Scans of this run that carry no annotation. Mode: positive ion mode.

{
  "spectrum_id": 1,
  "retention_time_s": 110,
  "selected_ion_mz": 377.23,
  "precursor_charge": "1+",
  "mzs": [369.131, 368.393, 360.210, 359.112, 342.322, 336.250, 333.291, 332.387, 323.194, 319.214, 317.062, 315.128, 284.348, 279.021, 257.061, 246.245, 206.996, 174.130, 172.012, 165.140, 157.029, 124.072],
  "intensities": [8, 18, 39, 100, 19, 8, 11, 7, 11, 21, 19, 12, 6, 25, 7, 7, 6, 6, 8, 10, 7, 6]
}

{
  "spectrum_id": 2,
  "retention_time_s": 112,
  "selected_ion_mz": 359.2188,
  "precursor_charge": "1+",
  "mzs": [343.095, 342.060, 341.028, 323.194, 317.770, 314.973, 311.107, 305.358, 301.146, 299.032, 261.146, 256.932, 255.055, 247.019, 240.173, 233.057, 229.169, 209.111, 201.115, 197.067, 190.938, 95.078],
  "intensities": [10, 98, 100, 12, 9, 21, 11, 24, 15, 20, 24, 7, 18, 24, 7, 8, 5, 10, 14, 12, 8, 7]
}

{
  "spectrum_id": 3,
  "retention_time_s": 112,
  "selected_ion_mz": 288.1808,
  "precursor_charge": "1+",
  "mzs": [286.293, 244.001, 227.201, 186.030, 147.075, 136.015, 132.097, 106.086],
  "intensities": [3, 4, 33, 3, 4, 4, 4, 100]
}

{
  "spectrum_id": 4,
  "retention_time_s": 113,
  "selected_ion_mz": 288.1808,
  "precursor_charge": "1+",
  "mzs": [271.165, 270.206, 253.151, 244.267, 243.193, 230.264, 227.214, 226.272, 224.951, 208.171, 201.218, 179.120, 171.180, 167.073, 155.157, 153.194, 141.122, 123.059, 115.087, 113.121, 111.045, 106.042],
  "intensities": [77, 18, 15, 4, 6, 7, 26, 7, 4, 4, 5, 4, 3, 3, 4, 11, 5, 21, 6, 5, 8, 100]
}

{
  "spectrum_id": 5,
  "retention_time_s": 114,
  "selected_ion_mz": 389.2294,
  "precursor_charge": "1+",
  "mzs": [372.230, 371.189, 361.430, 353.061, 344.988, 344.161, 343.251, 331.130, 329.123, 328.089, 326.197, 312.193, 293.007, 291.144, 275.053, 243.046, 241.992, 213.206, 195.210, 139.046, 129.024, 97.095],
  "intensities": [100, 76, 9, 17, 20, 15, 17, 20, 33, 11, 41, 8, 10, 21, 10, 8, 16, 12, 9, 10, 11, 15]
}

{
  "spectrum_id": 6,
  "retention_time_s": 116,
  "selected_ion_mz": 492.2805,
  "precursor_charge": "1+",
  "mzs": [480.000, 479.306, 476.288, 475.251, 450.258, 449.200, 446.984, 439.466, 435.398, 433.260, 419.277, 406.117, 405.290, 365.112, 351.988, 335.297, 311.099, 307.097, 279.229, 277.083, 172.951, 121.149],
  "intensities": [17, 11, 62, 100, 12, 45, 12, 15, 32, 21, 12, 13, 12, 15, 14, 11, 14, 9, 12, 22, 13, 14]
}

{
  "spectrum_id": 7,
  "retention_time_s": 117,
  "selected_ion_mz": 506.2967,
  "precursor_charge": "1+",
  "mzs": [489.198, 488.451, 471.291, 470.213, 463.300, 461.959, 461.249, 446.284, 443.039, 437.347, 376.251, 336.334, 318.187, 309.150, 253.275, 215.052, 179.053, 169.188, 123.112, 114.928, 113.069, 111.122],
  "intensities": [100, 52, 49, 37, 28, 16, 25, 37, 21, 12, 47, 13, 15, 13, 23, 12, 26, 29, 21, 24, 15, 18]
}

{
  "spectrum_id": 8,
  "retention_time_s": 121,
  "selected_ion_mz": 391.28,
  "mzs": [374.355, 372.244, 347.241, 346.207, 333.245, 331.048, 317.084, 313.256, 303.183, 279.176, 271.092, 261.060, 167.127, 149.073, 113.152],
  "intensities": [15, 3, 5, 3, 5, 10, 4, 3, 4, 63, 4, 17, 14, 100, 19]
}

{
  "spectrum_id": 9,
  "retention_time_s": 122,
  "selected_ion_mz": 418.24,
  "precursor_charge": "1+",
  "mzs": [401.311, 400.287, 399.168, 384.250, 383.248, 373.193, 358.370, 355.064, 334.332, 327.989, 295.216, 227.240, 211.102, 173.053, 157.031, 155.120, 141.173, 139.089, 137.117, 123.112, 99.087, 97.090],
  "intensities": [100, 39, 6, 5, 36, 27, 9, 30, 8, 5, 6, 7, 7, 6, 13, 13, 11, 5, 8, 11, 18, 26]
}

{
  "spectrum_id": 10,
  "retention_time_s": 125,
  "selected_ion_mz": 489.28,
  "mzs": [476.364, 472.214, 471.242, 459.232, 453.991, 443.221, 433.202, 431.402, 425.965, 418.426, 413.669, 412.468, 409.064, 401.206, 400.091, 398.452, 360.300, 359.332, 343.228, 297.312, 295.227, 210.983],
  "intensities": [11, 93, 100, 27, 34, 16, 28, 13, 13, 10, 9, 11, 13, 31, 11, 12, 12, 12, 21, 9, 27, 19]
}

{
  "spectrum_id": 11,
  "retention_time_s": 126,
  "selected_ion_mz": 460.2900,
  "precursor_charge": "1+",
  "mzs": [444.135, 443.092, 440.505, 426.281, 418.994, 416.465, 405.142, 403.083, 401.243, 398.304, 386.036, 362.263, 331.285, 329.140, 321.126, 315.114, 303.141, 289.274, 255.006, 227.099, 209.152, 141.101],
  "intensities": [54, 100, 19, 41, 15, 40, 21, 20, 34, 33, 19, 18, 29, 17, 36, 19, 70, 21, 22, 17, 19, 47]
}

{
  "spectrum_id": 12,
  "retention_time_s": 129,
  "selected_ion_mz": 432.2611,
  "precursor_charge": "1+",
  "mzs": [415.228, 413.770, 397.271, 391.015, 388.093, 387.184, 386.218, 381.226, 372.311, 369.263, 334.955, 302.148, 267.145, 239.145, 171.144, 169.073, 157.159, 139.130, 126.989, 123.052, 113.075, 99.067],
  "intensities": [100, 6, 28, 4, 6, 15, 4, 10, 6, 13, 4, 8, 4, 4, 5, 7, 4, 4, 7, 4, 13, 8]
}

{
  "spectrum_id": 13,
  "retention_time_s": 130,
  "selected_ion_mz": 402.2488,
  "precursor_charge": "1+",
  "mzs": [393.115, 385.215, 384.400, 383.360, 367.262, 360.787, 357.234, 351.156, 339.153, 325.222, 311.259, 283.243, 279.292, 271.315, 255.289, 217.005, 215.024, 214.088, 195.153, 169.109, 133.146, 121.106],
  "intensities": [13, 100, 82, 24, 26, 10, 37, 10, 18, 8, 9, 13, 9, 12, 8, 15, 8, 8, 9, 12, 10, 9]
}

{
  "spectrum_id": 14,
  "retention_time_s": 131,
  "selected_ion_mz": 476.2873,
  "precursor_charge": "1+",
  "mzs": [459.313, 458.168, 449.346, 441.296, 432.129, 431.139, 420.318, 417.394, 416.467, 413.224, 402.340, 401.267, 399.182, 397.137, 395.388, 378.159, 346.290, 340.995, 271.213, 183.218, 171.208, 109.132],
  "intensities": [100, 14, 3, 16, 9, 11, 6, 4, 7, 10, 6, 4, 16, 4, 3, 4, 17, 6, 4, 4, 4, 4]
}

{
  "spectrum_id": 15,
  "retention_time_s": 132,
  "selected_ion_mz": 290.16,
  "mzs": [273.075, 255.189, 227.113, 213.130, 185.175, 169.175],
  "intensities": [100, 11, 18, 5, 4, 4]
}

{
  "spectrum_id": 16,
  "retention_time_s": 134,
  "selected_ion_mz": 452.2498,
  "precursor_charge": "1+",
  "mzs": [435.139, 434.311, 424.223, 418.306, 417.137, 416.157, 408.847, 407.271, 402.059, 392.315, 389.095, 382.701, 364.439, 354.141, 336.686, 322.273, 229.209, 215.097, 179.151, 123.152, 111.135, 97.089],
  "intensities": [100, 72, 23, 15, 25, 35, 18, 33, 17, 35, 29, 27, 14, 14, 14, 47, 25, 15, 16, 24, 16, 13]
}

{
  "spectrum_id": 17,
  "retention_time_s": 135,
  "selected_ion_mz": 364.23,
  "mzs": [347.233, 346.215, 336.341, 329.265, 301.272, 289.289, 283.154, 277.156, 267.202, 266.038, 251.230, 243.080, 241.251, 223.088, 176.999, 169.129, 157.096, 141.163, 123.141, 101.047, 99.094, 98.039],
  "intensities": [85, 100, 23, 49, 38, 13, 15, 15, 14, 21, 28, 18, 20, 31, 16, 16, 20, 27, 31, 18, 45, 31]
}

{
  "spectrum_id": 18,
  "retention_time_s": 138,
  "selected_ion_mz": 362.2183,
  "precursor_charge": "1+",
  "mzs": [345.209, 344.195, 327.144, 325.938, 319.262, 317.244, 303.075, 299.190, 281.252, 251.306, 187.171, 165.178, 159.106, 157.105, 153.170, 127.083, 125.170, 112.976, 109.095, 101.114, 99.080, 95.121],
  "intensities": [100, 23, 16, 4, 5, 16, 5, 18, 6, 4, 4, 4, 5, 15, 5, 7, 5, 28, 8, 6, 19, 6]
}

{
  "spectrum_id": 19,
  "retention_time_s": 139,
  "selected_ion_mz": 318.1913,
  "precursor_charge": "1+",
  "mzs": [301.194, 300.353, 283.166, 273.025, 260.232, 255.149, 243.138, 225.183, 191.012, 187.147, 183.116, 171.071, 169.049, 157.064, 153.103, 141.164, 123.110, 115.140, 113.102, 109.103, 101.120, 99.075],
  "intensities": [100, 10, 12, 11, 3, 5, 7, 5, 5, 4, 4, 4, 4, 31, 5, 7, 3, 5, 13, 7, 5, 19]
}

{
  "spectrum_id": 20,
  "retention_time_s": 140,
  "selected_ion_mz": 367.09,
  "mzs": [349.295, 340.030, 331.284, 323.283, 309.001, 307.245, 293.342, 237.082],
  "intensities": [30, 36, 5, 6, 100, 7, 3, 3]
}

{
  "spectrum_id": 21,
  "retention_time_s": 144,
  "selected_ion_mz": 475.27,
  "mzs": [458.349, 457.560, 456.947, 441.190, 430.979, 429.463, 428.355, 419.230, 417.187, 415.238, 413.121, 411.179, 387.323, 377.052, 367.310, 360.948, 345.364, 329.153, 301.101, 254.903, 183.158, 142.172],
  "intensities": [100, 91, 21, 16, 23, 15, 23, 55, 21, 20, 16, 23, 16, 46, 14, 38, 28, 15, 15, 17, 18, 16]
}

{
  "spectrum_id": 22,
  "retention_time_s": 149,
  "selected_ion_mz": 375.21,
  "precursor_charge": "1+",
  "mzs": [359.039, 358.225, 357.267, 347.252, 340.233, 339.298, 333.880, 332.720, 330.784, 315.044, 304.176, 302.285, 297.091, 293.207, 270.931, 270.277, 269.123, 259.136, 255.001, 197.121, 191.154, 121.121],
  "intensities": [5, 65, 100, 6, 19, 10, 6, 8, 24, 13, 8, 13, 6, 14, 8, 37, 9, 12, 11, 9, 18, 8]
}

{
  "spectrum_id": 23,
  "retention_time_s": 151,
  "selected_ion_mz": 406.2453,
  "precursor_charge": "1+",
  "mzs": [389.263, 388.290, 378.455, 371.179, 370.006, 361.192, 345.205, 343.174, 308.961, 308.015, 276.312, 262.239, 243.028, 199.072, 159.113, 157.150, 153.143, 141.152, 125.109, 115.119, 113.110, 99.064],
  "intensities": [100, 20, 10, 26, 14, 35, 10, 29, 11, 10, 36, 12, 8, 12, 8, 30, 10, 17, 13, 23, 10, 19]
}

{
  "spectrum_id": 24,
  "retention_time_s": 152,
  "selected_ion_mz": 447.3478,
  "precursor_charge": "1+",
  "mzs": [431.193, 430.336, 429.277, 403.151, 402.303, 389.285, 347.221, 341.103, 327.101, 307.207, 289.066, 149.051, 141.167],
  "intensities": [9, 17, 8, 5, 4, 4, 4, 3, 4, 42, 100, 6, 76]
}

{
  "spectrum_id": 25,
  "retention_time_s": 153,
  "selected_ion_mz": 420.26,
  "mzs": [409.043, 403.179, 402.100, 385.370, 384.238, 375.210, 369.412, 362.385, 357.231, 349.297, 343.229, 339.194, 323.929, 290.291, 276.296, 228.093, 171.160, 169.137, 157.088, 141.185, 123.135, 99.096],
  "intensities": [9, 100, 18, 20, 8, 28, 11, 9, 25, 13, 8, 11, 10, 18, 17, 11, 11, 21, 17, 10, 10, 20]
}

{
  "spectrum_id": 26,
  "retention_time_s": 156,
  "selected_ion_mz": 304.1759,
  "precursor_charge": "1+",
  "mzs": [287.134, 286.158, 269.176, 259.205, 237.130, 223.232, 169.207, 159.148, 127.128, 113.126],
  "intensities": [100, 20, 5, 13, 5, 4, 4, 8, 4, 11]
}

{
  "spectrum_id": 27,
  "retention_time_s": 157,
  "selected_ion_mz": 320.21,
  "mzs": [303.930, 303.254, 302.253, 285.106, 276.319, 275.145, 274.163, 257.279, 253.136, 245.060, 241.065, 215.231, 185.081, 173.159, 172.038, 159.107, 157.175, 141.091, 118.134, 113.063, 97.124, 95.093],
  "intensities": [5, 100, 32, 22, 13, 9, 11, 10, 5, 6, 6, 9, 12, 4, 11, 12, 15, 11, 5, 10, 10, 6]
}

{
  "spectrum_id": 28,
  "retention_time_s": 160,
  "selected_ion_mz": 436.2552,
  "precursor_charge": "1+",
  "mzs": [428.394, 419.317, 418.168, 401.265, 396.755, 384.342, 375.265, 362.273, 342.673, 324.156, 306.013, 272.165, 178.866, 169.191, 157.143, 141.016, 127.008, 123.090, 113.107, 99.105, 97.124, 95.102],
  "intensities": [11, 73, 100, 38, 13, 14, 13, 17, 9, 8, 28, 10, 11, 11, 15, 10, 9, 16, 32, 12, 13, 8]
}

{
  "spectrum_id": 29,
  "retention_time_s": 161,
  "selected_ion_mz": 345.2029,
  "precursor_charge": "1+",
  "mzs": [329.247, 328.149, 315.266, 314.160, 311.221, 310.189, 301.202, 300.295, 287.174, 283.230, 274.779, 271.176, 269.058, 266.187, 265.269, 242.247, 215.193, 187.133, 146.150, 113.118, 111.070, 99.136],
  "intensities": [84, 100, 14, 7, 18, 9, 29, 8, 8, 31, 6, 7, 15, 11, 11, 19, 24, 7, 46, 15, 7, 10]
}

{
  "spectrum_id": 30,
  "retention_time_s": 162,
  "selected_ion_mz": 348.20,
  "mzs": [340.282, 331.205, 330.229, 320.251, 316.248, 313.255, 312.303, 307.227, 304.264, 303.226, 302.231, 292.129, 285.001, 271.120, 260.178, 259.264, 215.202, 169.088, 165.142, 160.126, 115.102, 99.129],
  "intensities": [47, 100, 100, 12, 11, 38, 11, 8, 8, 6, 7, 8, 16, 11, 6, 7, 31, 7, 6, 12, 6, 5]
}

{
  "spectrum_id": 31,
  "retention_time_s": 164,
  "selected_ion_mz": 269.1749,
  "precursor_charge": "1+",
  "mzs": [269.175, 251.165, 233.154, 209.154, 207.139, 205.159, 191.144, 181.159, 181.086, 167.107, 167.071, 165.164, 163.149, 153.091, 151.148, 139.076, 137.096, 123.117, 121.101, 109.101, 107.086, 95.085],
  "intensities": [61, 33, 25, 100, 11, 22, 13, 16, 12, 10, 12, 75, 39, 23, 16, 19, 9, 29, 10, 39, 9, 19]
}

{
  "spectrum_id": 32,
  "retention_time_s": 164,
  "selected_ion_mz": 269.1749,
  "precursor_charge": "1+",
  "mzs": [251.190, 233.171, 223.200, 209.166, 207.182, 205.180, 195.111, 189.206, 181.155, 179.173, 177.167, 167.141, 165.202, 151.180],
  "intensities": [100, 36, 12, 14, 8, 17, 3, 7, 5, 5, 3, 3, 3, 5]
}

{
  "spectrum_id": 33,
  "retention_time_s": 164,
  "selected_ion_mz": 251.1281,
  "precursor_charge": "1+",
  "mzs": [241.988, 233.118, 205.123, 149.060],
  "intensities": [5, 100, 67, 42]
}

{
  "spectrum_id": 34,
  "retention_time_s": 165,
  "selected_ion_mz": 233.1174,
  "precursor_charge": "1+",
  "mzs": [233.118, 205.123, 149.060, 121.029],
  "intensities": [19, 91, 100, 8]
}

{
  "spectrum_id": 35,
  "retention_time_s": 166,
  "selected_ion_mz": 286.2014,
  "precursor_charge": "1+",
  "mzs": [269.216, 268.212, 250.218, 240.206, 239.223, 230.145, 222.172, 168.161],
  "intensities": [100, 51, 5, 31, 4, 5, 6, 7]
}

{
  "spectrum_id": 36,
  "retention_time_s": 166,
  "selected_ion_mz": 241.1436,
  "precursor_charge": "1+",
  "mzs": [241.144, 223.133, 205.123, 195.138, 187.112, 181.087, 179.144, 177.128, 167.071, 165.091, 163.112, 159.117, 153.091, 153.055, 151.148, 149.133, 139.076, 135.117, 125.060, 123.081, 121.101, 97.101],
  "intensities": [34, 100, 98, 22, 4, 4, 7, 52, 16, 17, 6, 5, 5, 12, 12, 14, 17, 8, 11, 5, 6, 8]
}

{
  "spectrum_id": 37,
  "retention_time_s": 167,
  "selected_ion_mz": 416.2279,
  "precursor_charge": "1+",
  "mzs": [399.216, 398.264, 371.239, 298.126, 284.158, 216.113, 202.103, 123.153],
  "intensities": [7, 5, 3, 5, 7, 100, 81, 11]
}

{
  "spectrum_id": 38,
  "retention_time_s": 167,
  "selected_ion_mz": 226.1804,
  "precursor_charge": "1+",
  "mzs": [226.181, 209.154, 208.170, 198.186, 191.144, 190.159, 181.159, 180.175, 173.133, 163.149, 138.128, 128.107, 125.096, 124.112, 121.101, 114.092, 111.081, 107.086, 100.076, 97.101, 97.065, 95.086],
  "intensities": [100, 7, 51, 20, 2, 3, 16, 48, 7, 29, 3, 2, 2, 3, 6, 3, 3, 6, 2, 4, 2, 6]
}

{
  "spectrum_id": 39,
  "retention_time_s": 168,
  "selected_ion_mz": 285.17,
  "mzs": [285.170, 267.160, 249.149, 239.165, 223.170, 221.154, 211.170, 211.097, 203.143, 197.081, 183.066, 179.071, 175.148, 169.086, 165.091, 165.055, 155.070, 151.148, 151.076, 137.060, 121.101, 107.085],
  "intensities": [100, 47, 11, 83, 6, 16, 10, 7, 6, 16, 14, 6, 8, 7, 13, 5, 7, 15, 15, 12, 6, 5]
}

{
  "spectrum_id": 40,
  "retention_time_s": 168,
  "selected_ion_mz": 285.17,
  "mzs": [268.189, 267.197, 249.154, 239.186, 229.086, 225.119, 223.214, 221.138, 197.076, 183.134, 155.141, 151.118],
  "intensities": [6, 100, 8, 81, 15, 3, 4, 13, 6, 6, 3, 4]
}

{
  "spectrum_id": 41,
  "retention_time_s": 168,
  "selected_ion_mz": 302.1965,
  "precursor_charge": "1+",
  "mzs": [302.197, 285.170, 285.126, 267.159, 239.165, 221.153, 203.144, 202.108, 165.054, 162.077, 128.107, 123.117, 102.091],
  "intensities": [100, 4, 3, 5, 5, 3, 3, 17, 3, 5, 5, 31, 89]
}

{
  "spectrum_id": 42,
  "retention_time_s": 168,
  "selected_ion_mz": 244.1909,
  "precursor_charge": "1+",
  "mzs": [226.181, 226.155, 208.170, 198.185, 181.159, 180.175, 173.133, 163.149, 146.082, 140.108],
  "intensities": [100, 4, 36, 10, 7, 19, 3, 11, 52, 4]
}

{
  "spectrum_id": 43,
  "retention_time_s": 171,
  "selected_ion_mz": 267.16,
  "mzs": [249.135, 239.208, 231.160, 225.201, 221.134, 211.068, 209.219, 207.165, 205.261, 203.148, 197.125, 193.111, 183.044, 179.126, 167.061, 165.105, 136.052],
  "intensities": [100, 4, 13, 6, 33, 10, 5, 21, 7, 7, 6, 5, 7, 6, 3, 6, 8]
}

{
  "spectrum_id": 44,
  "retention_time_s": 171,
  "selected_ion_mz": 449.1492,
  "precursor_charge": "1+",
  "mzs": [449.149, 393.087, 337.024, 260.993, 163.016, 147.117],
  "intensities": [9, 69, 100, 14, 5, 3]
}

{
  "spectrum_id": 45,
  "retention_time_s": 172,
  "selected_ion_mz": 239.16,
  "mzs": [221.125, 211.152, 207.152, 203.237, 197.120, 195.209, 193.150, 189.143, 183.086, 181.116, 179.168, 177.163, 175.168, 169.107, 155.084, 143.145, 141.060, 137.084, 133.033, 127.121, 123.129, 121.164],
  "intensities": [100, 75, 50, 7, 4, 5, 19, 6, 17, 6, 93, 10, 8, 41, 67, 3, 18, 7, 19, 9, 9, 5]
}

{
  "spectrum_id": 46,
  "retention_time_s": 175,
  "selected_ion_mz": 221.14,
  "mzs": [203.973, 203.122, 193.218, 185.159, 179.233, 177.147, 175.168, 165.162, 163.179, 161.171, 151.179, 147.173, 137.091, 135.170, 133.096, 125.100, 111.046],
  "intensities": [5, 100, 36, 5, 15, 13, 42, 15, 10, 17, 6, 7, 8, 4, 13, 6, 5]
}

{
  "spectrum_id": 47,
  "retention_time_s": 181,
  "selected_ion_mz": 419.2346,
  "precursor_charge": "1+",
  "mzs": [419.234, 363.173, 307.110, 251.047],
  "intensities": [5, 87, 100, 35]
}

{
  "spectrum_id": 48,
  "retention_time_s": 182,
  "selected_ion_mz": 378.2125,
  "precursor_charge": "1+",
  "mzs": [363.279, 361.263, 360.269, 343.345, 327.121, 322.182, 311.234, 248.153, 157.165, 153.066, 142.024, 137.155, 131.166, 125.102, 123.125, 115.036, 113.017, 111.089, 101.117, 99.043, 97.027, 84.996],
  "intensities": [11, 59, 35, 21, 11, 17, 15, 63, 23, 11, 11, 21, 13, 13, 34, 49, 37, 31, 35, 100, 67, 24]
}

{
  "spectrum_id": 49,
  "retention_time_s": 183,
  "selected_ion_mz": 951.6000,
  "mzs": [477.343, 476.348, 475.328, 421.284, 420.271, 419.266, 365.207, 364.216, 363.226, 309.155, 308.148, 307.124, 252.025, 251.071],
  "intensities": [53, 100, 67, 26, 53, 44, 17, 55, 58, 3, 11, 16, 6, 14]
}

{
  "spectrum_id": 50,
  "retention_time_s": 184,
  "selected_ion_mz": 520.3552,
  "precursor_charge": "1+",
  "mzs": [503.336, 502.343, 476.050, 475.277, 419.231],
  "intensities": [39, 4, 4, 100, 17]
}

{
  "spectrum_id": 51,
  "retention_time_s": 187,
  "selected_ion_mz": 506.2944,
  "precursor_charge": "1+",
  "mzs": [497.776, 489.310, 488.687, 487.673, 475.377, 471.296, 461.357, 455.198, 450.292, 443.316, 439.281, 431.256, 376.203, 363.325, 215.207, 157.042, 139.136, 125.001, 123.064, 115.151, 113.131, 111.144],
  "intensities": [57, 100, 86, 10, 8, 53, 15, 11, 15, 8, 16, 10, 21, 11, 12, 25, 8, 10, 18, 14, 11, 13]
}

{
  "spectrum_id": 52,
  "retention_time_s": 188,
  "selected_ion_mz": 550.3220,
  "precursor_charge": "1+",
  "mzs": [541.719, 533.305, 532.613, 531.650, 515.317, 514.396, 505.371, 499.376, 497.364, 494.168, 487.316, 483.273, 475.032, 420.236, 377.213, 215.198, 156.967, 155.078, 141.160, 138.961, 137.118, 123.063],
  "intensities": [32, 84, 100, 21, 48, 10, 13, 12, 8, 10, 7, 14, 7, 31, 14, 12, 13, 8, 10, 8, 7, 19]
}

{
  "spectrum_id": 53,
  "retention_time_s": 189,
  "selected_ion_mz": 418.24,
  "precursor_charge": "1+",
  "mzs": [410.330, 409.700, 401.245, 400.448, 383.281, 373.293, 367.164, 358.291, 355.290, 351.312, 341.271, 288.304, 169.189, 157.167, 141.174, 139.133, 137.141, 123.121, 113.142, 111.138, 99.065, 97.084],
  "intensities": [5, 23, 100, 31, 39, 7, 5, 6, 7, 22, 12, 11, 8, 13, 6, 6, 6, 14, 12, 10, 21, 16]
}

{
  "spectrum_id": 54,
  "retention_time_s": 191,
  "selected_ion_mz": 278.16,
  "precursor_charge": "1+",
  "mzs": [261.161, 260.125, 243.084, 227.127, 219.246, 218.194, 215.160, 204.128, 201.172, 195.149, 188.199, 187.141, 173.171, 169.088, 165.136, 143.058, 139.070, 124.998, 115.062, 99.121],
  "intensities": [50, 100, 81, 3, 3, 4, 33, 41, 6, 4, 3, 5, 5, 16, 8, 14, 3, 13, 34, 9]
}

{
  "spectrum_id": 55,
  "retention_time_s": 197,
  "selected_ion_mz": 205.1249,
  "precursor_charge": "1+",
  "mzs": [188.118, 187.159, 186.207, 177.119, 175.137, 163.164, 161.132, 159.138, 149.074, 147.161, 145.149, 141.148, 135.129, 123.036, 121.131, 111.140, 109.095, 107.077],
  "intensities": [13, 100, 8, 59, 3, 47, 17, 20, 84, 16, 10, 4, 24, 14, 19, 4, 16, 5]
}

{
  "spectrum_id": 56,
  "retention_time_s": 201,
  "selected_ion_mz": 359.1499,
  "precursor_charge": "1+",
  "mzs": [341.147, 267.065, 251.060, 249.061, 231.074, 219.070, 201.056, 189.136, 145.027, 127.022, 123.157, 109.035, 105.012, 97.090, 91.066, 85.069],
  "intensities": [41, 51, 100, 37, 9, 10, 5, 3, 19, 34, 3, 5, 6, 12, 34, 3]
}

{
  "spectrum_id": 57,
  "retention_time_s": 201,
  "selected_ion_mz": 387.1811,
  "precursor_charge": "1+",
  "mzs": [369.239, 281.087, 265.080, 263.107, 245.069, 233.069, 145.062, 137.136, 127.027, 119.039, 105.089, 97.005],
  "intensities": [6, 41, 8, 14, 3, 6, 5, 3, 16, 8, 100, 4]
}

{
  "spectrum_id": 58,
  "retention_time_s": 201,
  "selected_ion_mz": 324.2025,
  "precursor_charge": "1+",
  "mzs": [316.284, 307.290, 306.224, 294.232, 292.218, 289.234, 288.302, 279.160, 266.320, 255.244, 250.227, 222.225, 212.187, 201.191, 196.192, 184.146, 169.214, 137.133, 123.146, 121.159, 97.122],
  "intensities": [16, 35, 100, 5, 6, 61, 18, 13, 4, 6, 5, 3, 4, 3, 3, 4, 4, 5, 7, 3, 10]
}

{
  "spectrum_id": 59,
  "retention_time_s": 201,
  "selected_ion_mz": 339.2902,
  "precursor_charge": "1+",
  "mzs": [339.290, 265.253, 247.243, 177.164, 163.149, 153.128, 151.148, 149.133, 139.112, 137.133, 135.117, 125.096, 123.117, 121.101, 111.117, 111.081, 109.101, 107.086, 97.101, 97.065, 95.086, 93.070],
  "intensities": [100, 5, 4, 1, 3, 2, 2, 6, 2, 2, 9, 2, 4, 10, 4, 2, 8, 3, 9, 2, 12, 2]
}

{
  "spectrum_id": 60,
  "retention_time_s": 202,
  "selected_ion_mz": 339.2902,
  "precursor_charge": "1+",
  "mzs": [321.222, 303.220, 293.313, 265.279, 247.198, 205.245, 195.117, 191.143, 177.161, 167.178, 163.114, 151.157, 149.080, 137.143, 135.115, 125.112, 121.048, 109.149, 107.113, 95.069, 83.089, 81.081],
  "intensities": [77, 12, 7, 100, 52, 6, 8, 7, 12, 6, 13, 14, 22, 9, 27, 6, 22, 23, 6, 25, 15, 18]
}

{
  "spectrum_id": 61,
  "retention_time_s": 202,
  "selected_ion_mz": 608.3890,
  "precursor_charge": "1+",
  "mzs": [440.206, 296.332, 177.112, 133.086, 131.071, 117.091],
  "intensities": [5, 3, 14, 100, 5, 3]
}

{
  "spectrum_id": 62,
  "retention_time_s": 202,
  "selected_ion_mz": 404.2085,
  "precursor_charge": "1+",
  "mzs": [387.238, 385.334, 369.266, 359.196, 341.215, 187.171],
  "intensities": [100, 3, 5, 18, 5, 4]
}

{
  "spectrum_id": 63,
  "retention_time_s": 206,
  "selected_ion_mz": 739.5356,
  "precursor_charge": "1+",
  "mzs": [730.670, 722.393, 704.604, 679.404, 603.551, 475.280, 419.285, 401.286, 364.252, 346.244, 303.358, 292.274, 265.267],
  "intensities": [6, 100, 3, 71, 13, 8, 3, 3, 47, 9, 4, 9, 7]
}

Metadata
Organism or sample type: Homo sapiens
MS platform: LTQ Orbitrap Velos
Preparation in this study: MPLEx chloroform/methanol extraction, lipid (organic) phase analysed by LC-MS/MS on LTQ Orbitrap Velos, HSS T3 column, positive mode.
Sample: extract: MPLEx chloroform phase (lipids); treatment: mock infection; time: 36 h; material: primary human microvascular endothelial cells; method: lipidomics, positive mode, HSS T3 column, LTQ Orbitrap Velos
Title: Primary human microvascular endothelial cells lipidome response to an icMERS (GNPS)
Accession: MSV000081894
